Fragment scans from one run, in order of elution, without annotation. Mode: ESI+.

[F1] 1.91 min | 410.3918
strong (> 25 %): 162.091; 190.025; 283.118. weak (≤ 25 %): 134.169; 163.076; 191.094; 284.127; 288.176; 288.811; 289.093; 290.004; 381.193; 391.239; 392.179; 393.168.

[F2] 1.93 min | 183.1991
strong (> 25 %): 123.072; 139.107; 141.963; 153.112; 159.926; 163.109; 163.942; 165.068. weak (≤ 25 %): 107.051; 122.022; 125.023; 127.146; 134.989; 137.084; 139.995; 151.054; 158.086; 178.084.

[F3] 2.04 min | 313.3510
strong (> 25 %): 109.105; 135.077; 172.188; 183.086; 188.178; 251.016; 253.156; 253.954; 278.114; 279.196; 293.119; 294.128; 295.136; 296.312. weak (≤ 25 %): 125.897; 161.058; 217.047; 237.134; 239.039; 242.084; 257.151; 267.081; 269.024; 269.996; 270.936; 283.188; 290.766; 294.758.

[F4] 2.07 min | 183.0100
strong (> 25 %): 120.959; 139.007; 141.926; 159.988; 163.947; 164.933. weak (≤ 25 %): 105.116; 109.083; 111.022; 119.043; 123.020; 135.147; 139.928; 142.833; 153.021; 155.053; 157.895; 160.897; 163.011; 165.061.

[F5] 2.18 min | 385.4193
strong (> 25 %): 367.265. weak (≤ 25 %): 182.998; 185.048; 199.064; 223.133; 225.175; 241.118; 249.072; 253.182; 255.106; 260.091; 263.265; 265.150; 271.106; 273.072; 289.066; 291.163; 295.051; 311.126; 327.105; 337.160; 349.298; 350.240; 355.180; 356.924; 366.027; 368.264; 369.140.

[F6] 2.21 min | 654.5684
strong (> 25 %): 196.111; 210.105; 214.045; 228.080; 314.047; 441.179; 527.418; 541.185; 607.605; 610.149. weak (≤ 25 %): 282.241; 283.171; 427.240; 509.741; 541.387; 582.034; 590.182; 605.676; 606.792; 608.556; 609.860; 611.880; 626.108; 626.316; 634.848; 635.773; 636.744; 638.679.

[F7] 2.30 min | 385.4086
strong (> 25 %): 367.222; 368.182. weak (≤ 25 %): 119.086; 235.167; 237.248; 241.072; 253.031; 255.064; 259.160; 271.097; 273.219; 275.133; 277.140; 283.097; 295.116; 310.121; 311.131; 311.754; 315.178; 319.187; 327.106; 337.146; 349.234; 355.236; 355.986; 366.056; 366.758; 369.067.

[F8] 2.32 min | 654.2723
strong (> 25 %): 196.052; 210.160; 214.116; 228.120; 427.189; 438.996; 441.197; 472.505; 527.296; 592.331; 626.304; 634.093. weak (≤ 25 %): 186.164; 197.082; 200.130; 415.951; 514.149; 566.741; 580.487; 591.566; 592.063; 606.866; 607.495; 613.806; 614.991; 629.366; 634.793; 645.366.

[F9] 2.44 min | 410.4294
strong (> 25 %): 162.082; 190.052; 283.163. weak (≤ 25 %): 134.108; 163.120; 191.061; 284.139; 288.243; 289.075; 290.102; 363.068; 379.176; 381.168; 391.107; 393.215.

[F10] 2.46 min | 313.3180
strong (> 25 %): 109.101; 168.984; 173.059; 201.178; 213.084; 217.116; 225.115; 237.135; 238.965; 242.041; 253.197; 255.177; 257.211; 269.124; 270.725; 277.131; 283.849; 293.802; 294.165; 295.003; 295.148; 296.159; 309.197; 311.330. weak (≤ 25 %): 133.094; 147.084; 161.050; 189.053.

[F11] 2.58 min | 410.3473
strong (> 25 %): 162.065; 190.084; 283.141. weak (≤ 25 %): 134.106; 135.110; 144.066; 163.078; 191.060; 284.159; 288.112; 289.046; 290.131; 363.179; 379.102; 381.159; 383.273; 391.047; 393.173.

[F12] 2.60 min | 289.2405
strong (> 25 %): 134.084; 211.010; 230.119; 261.120; 269.178; 271.070. weak (≤ 25 %): 100.081; 113.093; 136.178; 151.183; 175.010; 177.081; 187.162; 198.219; 202.154; 209.010; 213.107; 225.098; 226.976; 235.024; 241.037; 242.034; 244.013; 247.049; 253.079; 258.048; 259.287; 269.972.

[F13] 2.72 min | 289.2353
strong (> 25 %): 134.103; 211.035; 261.150; 269.102; 271.032. weak (≤ 25 %): 100.086; 133.054; 159.107; 175.098; 176.995; 198.073; 203.083; 204.022; 205.180; 215.084; 225.116; 230.079; 241.045; 241.897; 243.097; 247.158; 253.124; 257.123; 259.253; 262.167; 266.739; 269.944; 272.067.

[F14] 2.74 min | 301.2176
strong (> 25 %): 166.029; 169.023; 281.075; 283.030. weak (≤ 25 %): 109.119; 123.023; 170.031; 186.982; 188.021; 189.001; 199.075; 215.237; 216.990; 226.999; 238.981; 241.060; 252.880; 255.197; 256.014; 257.055; 264.187; 265.087; 276.763; 278.791; 281.987; 282.315; 283.202; 284.141.

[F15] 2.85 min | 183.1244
strong (> 25 %): 139.060; 141.898; 157.837; 159.992; 163.071; 163.972. weak (≤ 25 %): 123.046; 135.115; 135.991; 139.959; 151.178; 152.989; 155.178; 161.959; 165.051.

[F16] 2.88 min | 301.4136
strong (> 25 %): 283.048; 284.004. weak (≤ 25 %): 137.103; 166.191; 169.094; 176.868; 179.084; 211.055; 217.125; 229.843; 230.866; 231.109; 236.991; 239.019; 239.991; 254.074; 255.017; 256.990; 263.216; 265.150; 268.934; 277.707; 278.866; 281.900; 282.175; 284.990; 286.993; 299.708.

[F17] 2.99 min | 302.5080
strong (> 25 %): 169.074; 283.073; 285.112. weak (≤ 25 %): 122.053; 147.022; 166.043; 167.115; 170.081; 209.135; 227.050; 229.255; 236.084; 239.165; 241.113; 243.065; 245.124; 247.144; 255.939; 256.208; 257.117; 265.060; 273.001; 277.803; 284.086; 285.984; 286.202; 298.897; 299.103.

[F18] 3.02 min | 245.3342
strong (> 25 %): 120.092; 209.107; 217.116; 227.024. weak (≤ 25 %): 125.062; 131.141; 143.992; 155.928; 158.053; 159.099; 161.163; 170.991; 173.115; 184.959; 186.218; 186.982; 189.084; 197.131; 199.028; 199.819; 201.131; 203.900; 206.991; 215.014; 221.867; 225.060; 225.993; 226.134.

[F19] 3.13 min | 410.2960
strong (> 25 %): 162.094; 190.060; 283.154. weak (≤ 25 %): 134.137; 135.105; 156.104; 163.116; 191.085; 283.891; 284.125; 287.177; 289.047; 289.998; 363.291; 382.084; 391.133; 392.155; 393.149.

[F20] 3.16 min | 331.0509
strong (> 25 %): 313.115. weak (≤ 25 %): 169.094; 187.144; 225.168; 267.099; 268.015; 285.082; 286.091; 287.088; 295.076; 297.018; 301.077; 305.951; 311.272; 311.906; 313.354; 314.088.

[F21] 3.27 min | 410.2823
strong (> 25 %): 162.101; 190.044; 283.154. weak (≤ 25 %): 134.114; 156.123; 163.151; 191.007; 284.189; 287.094; 288.976; 289.219; 290.040; 337.135; 381.101; 390.196; 391.164; 392.139; 393.069.

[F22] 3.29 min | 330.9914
strong (> 25 %): 313.130. weak (≤ 25 %): 133.156; 169.068; 170.031; 172.134; 214.053; 231.182; 237.193; 241.004; 261.213; 267.053; 268.081; 268.902; 270.021; 285.061; 286.032; 294.963; 307.933; 311.245; 311.969; 312.229; 313.345; 314.108; 314.867.

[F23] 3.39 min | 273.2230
strong (> 25 %): 144.104; 255.075; 256.070. weak (≤ 25 %): 143.008; 156.022; 159.063; 177.029; 187.099; 195.047; 202.979; 209.039; 210.995; 212.027; 217.136; 219.025; 225.040; 226.014; 228.107; 235.057; 237.075; 243.079; 245.076; 252.980; 253.209; 254.096; 257.177; 271.214.

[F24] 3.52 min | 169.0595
strong (> 25 %): 109.086; 121.115; 148.947; 149.184; 151.084. weak (≤ 25 %): 123.110.

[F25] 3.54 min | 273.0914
strong (> 25 %): 144.062; 255.097; 256.063. weak (≤ 25 %): 143.074; 151.052; 161.025; 163.168; 176.210; 179.036; 188.928; 201.147; 201.959; 203.116; 207.157; 211.011; 211.985; 223.071; 225.894; 227.973; 229.043; 235.105; 236.100; 240.019; 243.005; 245.144; 253.118; 254.066; 263.210.

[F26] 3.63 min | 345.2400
strong (> 25 %): 313.048. weak (≤ 25 %): 169.091; 314.055; 327.104.

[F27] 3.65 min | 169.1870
strong (> 25 %): 109.084; 111.022; 139.080. weak (≤ 25 %): 120.927; 131.144; 133.083.

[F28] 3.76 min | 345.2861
strong (> 25 %): 313.086. weak (≤ 25 %): 169.044; 199.023; 239.090; 285.059; 314.081; 325.140; 326.134; 327.157; 328.060.

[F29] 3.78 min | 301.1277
strong (> 25 %): 283.055. weak (≤ 25 %): 282.083; 284.066.

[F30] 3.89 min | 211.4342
strong (> 25 %): 127.064; 138.144; 151.104; 153.074; 163.176; 183.117; 191.092; 192.018. weak (≤ 25 %): 100.112; 107.052; 111.115; 121.097; 125.052; 133.138; 137.178; 139.085; 147.147; 148.146; 149.178; 149.991; 155.119; 165.028; 169.110; 178.085; 180.974; 193.141; 194.085; 194.834.

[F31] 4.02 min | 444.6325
strong (> 25 %): 426.293; 428.285; 429.221. weak (≤ 25 %): 142.122; 155.077; 167.049; 173.028; 222.120; 223.167; 228.083; 263.181; 267.184; 283.114; 319.023; 372.191; 374.304; 378.234; 384.196; 396.287; 398.298; 400.242; 406.271; 408.262; 410.271; 427.151; 427.346; 430.274; 436.079.

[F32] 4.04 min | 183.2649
strong (> 25 %): 107.021; 135.083; 139.098; 159.955; 163.060; 165.072. weak (≤ 25 %): 109.068; 111.052; 119.053; 121.021; 124.994; 136.142; 139.990; 142.053; 153.134; 155.989; 164.084.

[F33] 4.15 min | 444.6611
strong (> 25 %): 416.292; 425.138; 426.248; 427.220; 428.248. weak (≤ 25 %): 196.127; 220.154; 221.239; 222.245; 261.990; 263.105; 312.049; 362.141; 371.150; 380.232; 385.041; 386.181; 398.093; 398.908; 400.220; 410.232; 414.017; 414.341; 415.300; 428.442; 429.027; 429.321; 434.177.

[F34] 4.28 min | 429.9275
strong (> 25 %): 412.232; 428.264. weak (≤ 25 %): 145.051; 157.139; 195.971; 204.240; 207.080; 209.056; 234.110; 236.104; 249.028; 269.084; 297.147; 299.991; 323.115; 350.023; 359.430; 368.349; 382.209; 394.992; 398.231; 399.228; 408.272; 410.243; 411.240; 413.242; 414.285; 418.834.

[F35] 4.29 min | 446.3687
strong (> 25 %): 222.193; 428.259. weak (≤ 25 %): 172.053; 221.141; 223.127; 237.046; 240.156; 266.165; 299.897; 346.002; 375.369; 380.844; 382.853; 399.231; 400.200; 400.951; 410.328; 412.124; 412.678; 413.029; 415.157; 417.134; 427.273; 429.029; 429.240; 430.244; 436.495; 444.239.

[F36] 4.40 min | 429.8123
strong (> 25 %): 412.250; 413.284; 428.286. weak (≤ 25 %): 126.151; 128.028; 150.075; 176.177; 193.030; 195.147; 206.094; 209.167; 264.011; 265.140; 287.022; 367.077; 370.099; 385.215; 386.248; 387.200; 394.240; 398.283; 399.245; 410.245; 410.658; 411.187; 413.705; 414.202; 422.148.

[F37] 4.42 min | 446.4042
strong (> 25 %): 222.176; 427.231; 428.240; 429.159. weak (≤ 25 %): 262.038; 263.012; 263.995; 265.000; 279.124; 316.013; 357.066; 376.977; 380.190; 382.053; 383.017; 400.133; 401.141; 402.139; 410.034; 411.157; 417.234; 418.115; 419.171; 422.229; 423.047; 426.329; 430.210; 438.273.

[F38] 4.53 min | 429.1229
strong (> 25 %): 410.274; 412.290; 413.284. weak (≤ 25 %): 141.073; 150.123; 159.104; 178.109; 179.130; 181.143; 193.144; 195.052; 206.204; 207.222; 211.145; 235.126; 267.121; 276.193; 340.133; 368.237; 385.259; 392.276; 396.246; 398.229; 411.294; 414.266; 415.284; 426.292; 427.230.

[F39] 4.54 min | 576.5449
strong (> 25 %): 183.109; 211.082; 251.117; 326.121; 327.153; 461.253. weak (≤ 25 %): 178.046; 212.114; 223.116; 252.171; 253.110; 324.245; 392.160; 433.263; 439.285; 440.991; 457.147; 462.214; 463.230; 466.084; 504.005; 512.104; 522.806; 557.368; 558.256; 559.130; 559.956; 561.297.

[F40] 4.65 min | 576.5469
strong (> 25 %): 183.134; 211.103; 251.153; 326.171; 414.347; 461.250; 558.180; 559.160. weak (≤ 25 %): 223.161; 327.149; 332.071; 366.049; 372.239; 413.243; 415.359; 433.082; 439.278; 462.236; 462.399; 504.031; 512.139; 513.107; 532.277; 538.849; 540.954; 554.773; 557.187; 560.189.

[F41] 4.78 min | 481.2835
strong (> 25 %): 301.036; 302.017; 303.051; 320.033; 462.094; 463.108. weak (≤ 25 %): 256.022; 277.065; 293.054; 304.081; 319.050; 321.000; 328.129; 334.098; 335.138; 346.146; 414.928; 418.963; 434.084; 436.129; 438.112; 441.687; 444.088; 445.040; 450.027; 455.460; 464.198; 465.215.

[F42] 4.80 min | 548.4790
strong (> 25 %): 503.230; 531.164. weak (≤ 25 %): 177.081; 205.068; 221.067; 230.037; 249.158; 280.097; 283.139; 309.158; 337.134; 415.205; 457.914; 459.273; 482.159; 483.849; 485.117; 487.020; 487.235; 490.191; 499.143; 500.928; 501.944; 504.203; 513.172; 529.113; 530.045; 532.168.

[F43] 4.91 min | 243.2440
strong (> 25 %): 171.960; 199.980; 215.980. weak (≤ 25 %): 103.017; 186.991; 189.959; 204.959; 216.928; 220.803; 223.146.

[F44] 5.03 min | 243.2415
strong (> 25 %): 172.032; 200.089; 213.121; 216.050; 223.152; 224.067; 225.225. weak (≤ 25 %): 112.990; 113.990; 115.090; 125.084; 140.990; 153.053; 161.041; 163.178; 170.146; 173.147; 174.053; 179.048; 183.116; 184.903; 186.056; 194.897; 201.240; 209.078; 212.116.

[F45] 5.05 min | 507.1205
strong (> 25 %): 230.112; 265.032; 329.180; 445.219; 470.202; 472.211; 487.186; 488.111; 489.180; 490.049. weak (≤ 25 %): 233.169; 265.999; 307.982; 326.022; 330.146; 346.080; 393.117; 394.188; 413.145; 442.184; 444.140; 446.280; 460.180; 469.165; 471.077; 473.135; 477.035; 490.209.

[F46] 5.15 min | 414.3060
strong (> 25 %): 343.220; 396.274; 412.259. weak (≤ 25 %): 117.101; 145.133; 156.975; 160.162; 173.066; 182.943; 195.118; 196.115; 204.178; 211.188; 221.147; 264.928; 267.203; 343.427; 344.215; 366.184; 371.178; 378.245; 383.242; 394.119; 394.278; 397.248; 398.348; 399.299; 400.305.

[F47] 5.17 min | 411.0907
strong (> 25 %): 162.018; 190.047; 283.110; 288.817; 394.250; 396.258. weak (≤ 25 %): 161.180; 190.955; 197.084; 257.147; 284.176; 289.083; 290.068; 296.178; 329.129; 331.022; 341.224; 353.130; 354.147; 365.029; 380.058; 390.075; 391.057; 391.318; 392.116; 393.199; 395.183; 397.270.

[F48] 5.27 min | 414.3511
strong (> 25 %): 396.223; 412.267. weak (≤ 25 %): 143.178; 145.102; 150.021; 155.050; 157.056; 165.043; 171.129; 191.018; 211.064; 223.058; 251.155; 253.198; 285.241; 301.095; 342.241; 343.291; 344.263; 365.272; 369.213; 394.145; 394.335; 395.224; 396.353; 397.260; 398.344; 399.261.

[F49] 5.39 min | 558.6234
strong (> 25 %): 396.306; 397.358. weak (≤ 25 %): 332.118; 360.142; 378.253; 398.312; 414.236; 444.043; 457.324; 460.182; 495.171; 506.189; 511.052; 514.157; 521.237; 523.019; 524.220; 526.172; 527.244; 531.202; 539.062; 539.242; 539.720; 540.186; 541.161; 541.384; 542.217; 542.358.

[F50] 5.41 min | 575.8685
strong (> 25 %): 414.320; 556.138. weak (≤ 25 %): 251.077; 350.007; 351.108; 380.325; 396.329; 397.304; 398.369; 412.270; 415.310; 461.157; 538.133; 555.130; 557.145; 558.315; 559.318; 574.353.

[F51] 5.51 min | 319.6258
strong (> 25 %): 301.025. weak (≤ 25 %): 249.047; 261.050; 263.033; 272.056; 273.040; 277.065; 291.042; 302.020; 303.998; 305.055.

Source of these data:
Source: Fungi
MS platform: amaZon X
Preparation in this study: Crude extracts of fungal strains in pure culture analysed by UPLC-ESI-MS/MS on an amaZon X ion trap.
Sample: setting: root endosphere isolate; method: UPLC-ESI-MS/MS, amaZon X; material: crude extract of pure fungal culture
Project: Metabolomics-based chemotaxonomy of root endophytic fungi - UPLC-ESI-MS/MS dataset
